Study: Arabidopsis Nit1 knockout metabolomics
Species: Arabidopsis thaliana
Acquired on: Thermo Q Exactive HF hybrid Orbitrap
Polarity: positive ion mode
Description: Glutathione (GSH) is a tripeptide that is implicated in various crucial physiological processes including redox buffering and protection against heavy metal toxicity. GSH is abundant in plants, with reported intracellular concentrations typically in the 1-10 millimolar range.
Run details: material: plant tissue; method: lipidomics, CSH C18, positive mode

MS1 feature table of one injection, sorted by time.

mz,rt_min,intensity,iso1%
179.1298,4.72,3.3e5,-
573.4879,4.73,3.7e6,43
178.6287,4.73,3.4e6,-
178.8743,4.73,2.3e6,-
178.8793,4.73,1.4e6,-
202.1429,4.73,9.3e5,-
864.6212,4.73,5.1e5,-
202.3939,4.73,5.1e5,-
185.1274,4.74,4.0e6,-
185.1328,4.74,2.5e6,-
599.5028,4.74,2.4e6,32
185.3782,4.74,1.9e6,-
185.3835,4.74,1.1e6,-
706.5380,4.74,6.1e5,-
643.5271,4.74,5.4e5,-
886.6172,4.75,5.7e5,-
159.0113,4.75,5.7e5,-
185.6292,4.75,3.7e5,-
754.5388,4.76,2.6e6,46
741.5893,4.76,9.1e5,-
146.0636,4.76,3.6e5,-
885.5521,4.76,8.2e5,69
860.6036,4.76,6.4e5,-
577.5175,4.77,3.9e6,48
854.5763,4.77,2.4e6,48
392.2881,4.77,1.8e6,-
989.6186,4.77,1.6e6,60
908.5616,4.77,3.3e5,-
446.4212,4.77,3.2e5,-
641.5147,4.78,2.4e6,47
837.5494,4.78,1.2e6,-
704.5230,4.78,8.2e5,59
304.2098,4.78,4.2e5,-
847.6063,4.78,3.5e5,-
832.5497,4.78,3.5e5,-
838.5556,4.78,1.2e6,31
848.6259,4.78,6.8e5,59
369.3521,4.78,5.6e5,-
963.6169,4.78,4.4e5,86
129.1024,4.78,4.4e5,-
